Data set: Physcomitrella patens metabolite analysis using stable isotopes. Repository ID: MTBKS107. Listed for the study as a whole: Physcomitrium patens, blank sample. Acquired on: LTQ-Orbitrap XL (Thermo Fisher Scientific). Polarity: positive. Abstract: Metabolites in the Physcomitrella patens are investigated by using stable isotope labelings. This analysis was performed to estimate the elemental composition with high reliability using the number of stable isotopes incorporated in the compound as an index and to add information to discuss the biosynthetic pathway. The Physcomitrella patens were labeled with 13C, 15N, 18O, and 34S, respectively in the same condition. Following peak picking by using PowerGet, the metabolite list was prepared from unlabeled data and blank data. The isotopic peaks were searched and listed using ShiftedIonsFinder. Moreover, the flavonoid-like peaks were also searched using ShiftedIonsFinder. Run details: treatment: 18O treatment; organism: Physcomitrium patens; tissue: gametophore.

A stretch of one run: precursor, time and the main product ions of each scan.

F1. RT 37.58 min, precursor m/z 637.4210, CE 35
dominant: 619.401 | minor: 495.382

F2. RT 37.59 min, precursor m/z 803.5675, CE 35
dominant: 641.578 785.406 | major: 337.291 662.274 767.449 | minor: 413.398 521.319 525.646 577.736 639.666 651.413 683.588 707.297 725.396 731.694 739.449 749.452 771.989 793.891 | trace: 471.555 570.105 605.797 661.027 665.444 705.446 713.562 737.329 786.946

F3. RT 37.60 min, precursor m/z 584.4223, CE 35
dominant: 492.360 566.398 | major: 255.199 275.261 297.315 360.324 491.667 565.534 | minor: 183.198 197.233 209.262 221.173 223.246 257.277 269.187 270.195 285.178 334.214 343.235 367.244 378.273 391.399 413.188 441.444 474.369 548.349 551.485 569.557

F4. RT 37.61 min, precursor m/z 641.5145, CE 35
dominant: 623.512 | major: 549.466 624.481 | minor: 337.256 339.349 503.358 531.514 543.217 550.554 557.543 567.456 605.622 621.464 622.711 | trace: 269.301 359.343 393.395 423.440 475.369 483.198 489.409 491.363 529.362 530.843 568.479

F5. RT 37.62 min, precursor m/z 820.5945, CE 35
dominant: 337.282 641.348 | major: 623.216 | minor: 543.210 549.447 589.996 623.861 641.989 689.145 739.401 773.658 784.407 785.276 788.397 802.432 | trace: 341.423 345.249 539.373 629.189 656.303 658.416 679.172 760.802 767.589 800.901 803.397

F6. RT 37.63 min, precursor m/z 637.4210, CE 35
dominant: 619.328 | minor: 495.406

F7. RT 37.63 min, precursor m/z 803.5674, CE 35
dominant: 641.400 785.258 | major: 767.504 | minor: 361.419 431.385 662.283 725.481 731.710 749.516 759.400 760.414 | trace: 287.036 313.169 399.278 425.408 505.413 529.683 555.281 623.112 630.354 639.573 642.928 704.613 724.865 737.683 770.999 786.280 793.944

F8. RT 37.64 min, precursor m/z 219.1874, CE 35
dominant: 163.118 191.178 | major: 161.168 | minor: 78.061 92.057 107.052 120.083 133.144 145.097 147.090 177.209 201.129 203.112 | trace: 106.018 164.062

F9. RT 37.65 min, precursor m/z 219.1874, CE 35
dominant: 163.082 191.154 | major: 161.155 | minor: 78.010 92.097 120.058 135.167 145.129 159.156 164.180 173.214 175.166 177.125 182.882 190.127 192.196 200.148 201.165 202.207 203.233

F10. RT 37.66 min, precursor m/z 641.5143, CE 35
dominant: 623.469 | major: 549.534 | minor: 287.346 337.360 339.376 503.446 531.594 557.524 567.427 605.496 | trace: 269.257 285.268 361.327 463.339 473.470 475.395 489.370 515.472 529.383 543.390

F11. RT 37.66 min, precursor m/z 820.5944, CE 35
dominant: 641.430 | major: 337.271 785.239 802.338 | minor: 361.210 549.488 623.507 750.250 788.140 797.318 803.231 | trace: 287.271 462.281 531.562 615.400 639.355 749.458 776.112

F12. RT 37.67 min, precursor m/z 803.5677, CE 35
dominant: 641.395 785.307 | minor: 337.037 523.482 623.713 662.478 707.516 711.005 713.360 725.375 749.336 767.448 771.440 | trace: 329.181 436.980 481.307 499.466 505.301 508.836 553.516 567.164 577.358 610.281 642.037 661.497 716.637 722.542 757.697

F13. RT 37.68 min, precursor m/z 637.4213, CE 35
dominant: 619.346 | minor: 495.458

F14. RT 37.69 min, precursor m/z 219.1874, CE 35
dominant: 163.092 191.148 | major: 92.018 161.061 | minor: 119.943 145.126 147.036 177.100 201.074 202.111

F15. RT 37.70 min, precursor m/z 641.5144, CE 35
dominant: 623.480 | major: 549.458 | minor: 287.210 337.303 339.327 531.396 557.534 567.562 605.355 | trace: 269.337 285.318 361.378 459.289 475.474 477.482 503.384 529.495 543.367

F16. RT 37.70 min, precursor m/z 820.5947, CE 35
dominant: 641.455 | major: 337.254 623.524 785.002 802.159 | minor: 361.259 | trace: 287.297 399.775 503.484 520.363 549.627 595.208 605.756 621.333 658.819 749.479 803.263

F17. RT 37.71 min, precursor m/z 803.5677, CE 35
dominant: 641.507 785.095 | major: 785.704 | minor: 323.167 337.317 481.266 662.744 665.540 683.012 683.753 717.205 749.498 759.490 767.007 767.633 | trace: 303.253 523.390 555.709 557.062 623.534 631.928 640.739 675.506 705.615 707.278 711.267 725.262 731.621

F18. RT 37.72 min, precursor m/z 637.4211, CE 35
dominant: 619.358 | minor: 495.402

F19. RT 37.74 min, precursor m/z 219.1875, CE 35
dominant: 191.157 | major: 77.962 92.100 161.201 | minor: 107.080 147.179 164.177 175.182 177.145 198.878 200.012 201.083

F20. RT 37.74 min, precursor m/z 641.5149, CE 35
dominant: 623.468 | major: 549.438 | minor: 287.299 337.258 339.421 503.280 531.582 557.548 567.424 | trace: 269.279 361.384 437.422 459.300 489.295 515.424 529.487 543.457 585.383 605.418

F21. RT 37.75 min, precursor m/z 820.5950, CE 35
dominant: 641.438 | major: 337.300 | minor: 431.189 623.475 658.385 679.299 749.522 784.924 785.634 802.804 | trace: 352.239 491.321 549.405 678.257 774.083 782.410 799.784 803.521

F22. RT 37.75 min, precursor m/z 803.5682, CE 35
dominant: 641.435 785.465 | major: 767.120 | minor: 271.147 337.373 431.377 478.439 499.465 539.624 643.428 661.823 662.891 676.720 717.414 724.942 725.595 731.394 749.488 767.720 | trace: 351.288 443.307 501.407 503.382 555.485 587.100 620.766 637.625 639.644

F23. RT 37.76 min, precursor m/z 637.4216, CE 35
dominant: 619.324 | minor: 495.455

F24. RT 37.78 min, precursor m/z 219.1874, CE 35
dominant: 163.125 191.135 | major: 78.013 92.082 161.144 201.125 | minor: 105.020 107.003 119.946 145.190 147.137 159.158 164.139 173.200 175.112 177.204 200.076 202.110 203.178

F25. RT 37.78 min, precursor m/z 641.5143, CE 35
dominant: 623.482 | major: 549.466 | minor: 287.272 337.396 339.379 531.432 543.501 557.548 567.503 605.597 | trace: 285.229 361.303 459.428 475.471 489.368 503.399 529.333

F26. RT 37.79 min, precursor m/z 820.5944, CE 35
dominant: 337.360 641.506 | major: 623.554 802.385 | minor: 499.295 646.665 658.299 679.293 785.565 788.498 803.230 | trace: 339.161 403.246 523.542 680.044 749.670 810.719

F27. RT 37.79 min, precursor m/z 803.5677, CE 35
dominant: 641.557 785.392 | major: 749.479 767.258 | minor: 337.257 523.311 590.531 640.530 662.683 683.288 725.197 759.334 770.892 | trace: 371.415 541.647 585.559 639.491 661.058 677.959 693.683 707.600 722.284 731.644 732.333 741.142 758.093 783.810

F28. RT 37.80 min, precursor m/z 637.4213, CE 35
dominant: 619.338 | minor: 495.390

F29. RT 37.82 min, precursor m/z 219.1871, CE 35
dominant: 163.103 191.240 | major: 161.128 201.192 | minor: 78.114 87.079 92.056 135.141 145.120 164.178 172.172 174.179 175.171 177.079 189.994 200.013 202.118 203.218 | trace: 119.956

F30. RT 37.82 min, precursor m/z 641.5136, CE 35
dominant: 623.491 | major: 549.482 | minor: 287.291 337.360 339.346 531.469 557.569 567.424 | trace: 267.300 269.259 285.289 361.401 365.257 475.421 489.427 491.346 503.450 515.373 529.483 543.472 605.401

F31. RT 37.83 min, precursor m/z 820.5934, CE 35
dominant: 641.442 | major: 337.333 784.581 | minor: 549.550 605.615 623.521 785.366 787.690 802.294 803.313 | trace: 361.325 445.289 658.524 661.347 733.350 752.270 767.536 774.635 789.486 811.423

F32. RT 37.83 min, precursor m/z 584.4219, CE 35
dominant: 492.362 566.310 | major: 255.189 275.237 297.254 360.314 491.695 | minor: 209.257 223.201 239.186 269.167 270.143 271.308 285.341 345.290 347.386 367.301 373.259 378.300 413.332 431.452 444.452 459.265 474.356 533.504 548.241 551.344 569.344

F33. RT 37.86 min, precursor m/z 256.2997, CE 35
dominant: 237.126 239.209 | major: 195.147 197.251 199.013 219.001 238.278 | minor: 135.050 137.043 173.211 183.103 187.118 227.183 228.269

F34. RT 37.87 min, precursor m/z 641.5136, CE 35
dominant: 623.406 | major: 549.416 | minor: 285.350 287.301 337.357 339.356 531.433 543.555 557.499 567.417 | trace: 267.308 269.300 359.242 361.286 459.369 475.386 489.341 503.397 515.479 529.360 539.374 571.474 585.523 605.627

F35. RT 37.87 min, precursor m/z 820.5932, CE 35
dominant: 641.445 | major: 337.283 | minor: 549.545 623.634 679.437 738.890 785.066 801.791 802.594 803.240 | trace: 287.160 361.291 465.394 807.243

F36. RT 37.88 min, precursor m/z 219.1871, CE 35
dominant: 163.182 191.138 | major: 161.156 201.212 203.255 | minor: 77.930 87.083 92.002 107.079 120.055 123.034 135.141 145.093 147.144 159.152 173.140 175.195 | trace: 88.045 105.040 117.059 189.240 192.179 204.153 210.057

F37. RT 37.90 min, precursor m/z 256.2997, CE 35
dominant: 256.303 | minor: 237.183 | trace: 85.043 195.062 197.201 211.211 219.070 227.068 238.041 239.033

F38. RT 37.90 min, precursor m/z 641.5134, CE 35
dominant: 623.478 | major: 549.478 | minor: 285.243 287.283 339.323 529.457 531.506 543.530 557.411 567.449 605.458 | trace: 269.297 359.293 361.425 437.523 451.393 461.371 475.330 489.575 503.420

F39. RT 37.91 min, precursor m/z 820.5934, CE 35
dominant: 337.309 641.513 | major: 802.237 | minor: 360.889 623.560 658.425 784.899 785.623 802.981 803.811 | trace: 269.256 431.317 471.555 489.489 595.542 688.862 724.955 743.671 744.785 767.514 805.436

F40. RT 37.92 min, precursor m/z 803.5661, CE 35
dominant: 641.475 785.512 | major: 749.437 767.362 | minor: 337.272 488.407 623.144 643.553 662.592 665.632 683.528 725.534 731.481 760.580 771.201 784.814 | trace: 405.262 431.344 467.225 505.613 525.211 661.456 663.544 705.720 715.636 743.815 748.723 792.939

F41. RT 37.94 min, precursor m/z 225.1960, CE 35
dominant: 100.028 | minor: 101.052 143.020 208.095 | trace: 182.971 207.082 209.121

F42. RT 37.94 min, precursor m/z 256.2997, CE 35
dominant: 84.995 237.968 239.121 | major: 214.272 | minor: 88.096 90.881 109.002 114.110 122.129 132.930 147.088 154.057 171.005 177.874 186.225 196.122 198.065 210.115 213.243 215.272 221.266 227.950 247.081 | trace: 130.030 168.040 179.218 182.038 185.014

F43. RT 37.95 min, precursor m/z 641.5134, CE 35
dominant: 623.451 | major: 549.412 | minor: 337.377 339.295 529.404 531.597 557.519 567.528 605.496 | trace: 285.255 473.452 475.350 489.432 503.285 515.405 543.511

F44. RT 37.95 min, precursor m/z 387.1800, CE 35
dominant: 263.193 281.017 | major: 119.075 127.020 265.227 296.333 | minor: 137.148 145.079 203.047 233.017 245.194 368.453 369.284 | trace: 221.059 323.185

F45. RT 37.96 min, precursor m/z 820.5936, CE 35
dominant: 337.202 641.574 | major: 802.226 | minor: 287.328 499.072 623.513 640.845 654.593 658.190 679.014 722.560 784.511 803.337 | trace: 460.888 513.511 637.353 657.138 726.403 738.877 785.468 796.836 800.438

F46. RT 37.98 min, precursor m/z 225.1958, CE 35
dominant: 100.079 | minor: 101.070 143.145 | trace: 83.048

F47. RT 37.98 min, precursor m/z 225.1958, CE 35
dominant: 100.037 101.109 | minor: 143.057 | trace: 82.959 84.024 208.157

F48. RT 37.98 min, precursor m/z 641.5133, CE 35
dominant: 623.530 | major: 549.515 | minor: 287.308 337.241 339.391 503.391 531.548 557.513 567.422 605.518 | trace: 269.324 285.293 359.373 361.269 475.382 477.401 489.404 529.419 543.415

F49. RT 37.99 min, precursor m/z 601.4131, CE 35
dominant: 509.452 | major: 508.816 583.444 | minor: 221.183 223.161 443.409 495.339 563.355 565.490 581.376 582.652 | trace: 235.157 275.268 281.309 283.151 289.206 359.232 363.882 366.333 367.343 373.225 377.385 379.331 391.350 403.240 417.448 491.469 545.453

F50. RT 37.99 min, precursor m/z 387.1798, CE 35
dominant: 263.151 281.038 | major: 119.069 127.012 265.196 369.237 | minor: 137.096 145.086 203.114 233.031 245.097 368.434 | trace: 134.972 223.094 267.010 341.069

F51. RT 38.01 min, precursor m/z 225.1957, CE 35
dominant: 100.079 | minor: 101.058 143.097
